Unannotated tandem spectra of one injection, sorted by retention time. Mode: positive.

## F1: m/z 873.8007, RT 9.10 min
mz,intensity
209.0958,100
181.1009,32
210.0992,19
184.1119,19
166.0775,15
165.0695,13
226.1225,10
194.0723,10
182.1043,7
207.1132,5
736.3246,5
296.1268,5
719.2986,5

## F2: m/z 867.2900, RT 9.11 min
mz,intensity
209.0957,100
181.1009,30
184.1120,16
166.0777,16
210.0989,15
165.0697,11
226.1220,11
194.0724,7

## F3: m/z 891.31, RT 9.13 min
mz,intensity
209.0959,100
181.1010,29
184.1117,18
166.0775,17
226.1219,15
210.0990,14
225.0906,11
214.0043,9
165.0700,9
296.1283,7
212.0068,6
736.3273,6
194.0725,6
224.1065,5
719.3060,4

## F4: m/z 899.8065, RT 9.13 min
mz,intensity
811.2471,100
802.2420,53
811.7485,52
802.7418,22
793.2386,18
780.2303,17
793.7303,13
789.2360,12
740.7281,10
765.7363,10
756.7283,8
774.7429,8
780.7330,8
820.2593,7
766.2389,7
789.7377,7

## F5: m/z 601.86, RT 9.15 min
mz,intensity
209.0959,100
181.1007,52
167.0852,44
214.0049,26
341.3044,23
210.0985,23
226.1220,22
216.0762,19
212.0064,19
268.1321,17
166.0773,14

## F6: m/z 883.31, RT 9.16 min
mz,intensity
209.0959,100
181.1008,32
184.1118,18
226.1221,17
166.0775,15
210.0983,14
225.0910,13
165.0697,12
194.0723,9
224.1070,8
775.2954,8
242.1166,8
296.1299,6

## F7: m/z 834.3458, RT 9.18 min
mz,intensity
209.0958,100
181.1009,34
166.0774,18
210.0990,15
165.0697,11
226.1220,10
194.0723,7
120.0808,6
182.1044,5
191.0856,4

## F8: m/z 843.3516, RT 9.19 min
mz,intensity
209.0957,100
181.1009,33
166.0774,17
210.0991,16
226.1221,14
165.0696,11
194.0724,8
120.0809,5
191.0850,4
182.1044,4

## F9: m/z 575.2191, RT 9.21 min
mz,intensity
209.0959,100
120.0809,49
181.1009,37
133.0858,19
210.0991,19
205.1066,18
226.1228,17

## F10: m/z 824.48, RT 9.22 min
mz,intensity
201.0978,100
824.4755,51
624.3845,39
175.1188,34
797.7383,17
209.0958,14
806.7390,13
796.7338,11
625.3890,10
798.2391,9
807.2427,8
798.7346,5
789.2244,4
788.7305,4

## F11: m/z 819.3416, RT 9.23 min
mz,intensity
209.0958,100
181.1009,26
210.0992,12
226.1213,11
166.0779,8
723.7286,7
707.0358,7
194.0731,6
439.2775,6
495.8288,6
461.3430,6

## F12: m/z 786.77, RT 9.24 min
mz,intensity
209.0959,100
181.1022,32
120.0813,28
226.1231,8
166.0780,8
520.6277,7
201.0981,6
580.3231,6
210.1000,5
344.3558,5

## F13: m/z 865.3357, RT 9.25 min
mz,intensity
209.0957,100
775.8015,44
775.2997,43
181.1008,39
776.3024,18
166.0775,16
784.8063,16
784.3123,15
165.0692,13
226.1226,9
194.0724,8
210.0984,6

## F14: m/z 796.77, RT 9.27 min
mz,intensity
209.0958,100
120.0808,24
181.1013,20
210.0995,7
226.1219,6
612.7540,5
678.3680,5
690.2774,5
766.7319,5
166.0777,5

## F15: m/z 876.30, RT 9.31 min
mz,intensity
209.0957,100
181.1009,35
166.0777,19
212.1070,18
165.0694,17
210.0992,16
226.1220,13
194.0725,9
167.0841,6
195.0795,6
182.1046,6
191.0854,5
184.1121,5

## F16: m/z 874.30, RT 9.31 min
mz,intensity
209.0959,100
181.1010,39
226.1224,19
166.0777,18
165.0699,12
210.0997,12
212.1067,11
194.0725,10
184.1122,6

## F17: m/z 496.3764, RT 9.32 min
mz,intensity
104.1074,100
325.2729,55
184.0733,21
496.3765,19
80.9484,8

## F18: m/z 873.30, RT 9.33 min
mz,intensity
209.0958,100
181.1007,39
226.1226,22
166.0775,18
165.0698,14
194.0726,8
210.0991,5
120.0808,5
184.1121,4

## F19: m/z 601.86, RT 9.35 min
mz,intensity
341.3040,100
209.0957,78
181.1009,48
342.3082,29
166.0777,15
226.1221,10
471.2802,8
167.0845,7
531.4492,7

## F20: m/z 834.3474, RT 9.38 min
mz,intensity
209.0956,100
181.1011,35
210.0989,16
166.0767,15
120.0807,7
165.0692,6
226.1224,6
568.4703,4

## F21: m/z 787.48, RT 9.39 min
mz,intensity
201.0978,100
787.4812,35
175.1186,17
587.3901,12
202.1008,6
588.3915,4

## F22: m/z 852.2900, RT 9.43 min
mz,intensity
209.0958,100
181.1010,36
210.0991,20
166.0774,17
165.0697,14
226.1219,12
194.0729,8
120.0807,6
191.0844,4

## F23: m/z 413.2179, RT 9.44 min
mz,intensity
404.2126,100
404.7138,45
335.1665,43
175.1193,28
326.1610,22
335.6675,22
100.1124,19
383.2015,18
326.6630,15
395.6999,12
301.1402,7
405.2160,7
201.0973,6
336.1667,5
374.6898,4
73.0289,4

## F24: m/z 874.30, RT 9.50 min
mz,intensity
209.0958,100
181.1010,35
166.0775,20
210.0991,17
165.0696,14
226.1223,10
194.0725,8
182.1044,6
191.0854,5

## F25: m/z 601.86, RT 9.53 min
mz,intensity
209.0957,100
181.1010,37
226.1222,18
166.0777,16
214.0044,14

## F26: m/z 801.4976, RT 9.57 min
mz,intensity
201.0979,100
175.1188,18
209.0957,14
181.1010,5
202.1016,4

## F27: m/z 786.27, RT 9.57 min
mz,intensity
209.0958,100
181.1009,35
210.0991,18
166.0775,18
226.1222,12
165.0695,10
194.0724,9
120.0808,6
182.1046,5
191.0850,4
201.0979,4

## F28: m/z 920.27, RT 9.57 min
mz,intensity
812.2478,100
804.2624,71
209.0959,70
790.2356,66
803.2524,63
812.7483,61
821.2523,55
811.2493,54
803.7588,50
811.7498,46
789.2344,44
804.7653,44
821.7506,42
781.2285,40
790.7370,40
789.7377,37
820.7566,33
820.2537,26

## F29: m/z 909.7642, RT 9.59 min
mz,intensity
209.0961,100
226.1227,32
789.2216,26
181.1012,23
728.6957,21
210.1001,21
780.7122,21
780.2104,21
774.2173,21
743.7024,11
812.2539,11
803.2495,11
812.7535,11
740.2260,10
804.2415,9
752.7077,8
736.6984,8
737.7004,7

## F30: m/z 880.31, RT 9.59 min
mz,intensity
209.0958,100
181.1009,33
166.0775,14
165.0700,13
226.1220,12

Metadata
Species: Theonella swinhoei
Acquired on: Q Exactive
Preparation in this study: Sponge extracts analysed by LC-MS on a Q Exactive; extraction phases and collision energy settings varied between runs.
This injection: material: sponge tissue
Project: Theonella swinhoei (white chemotype)
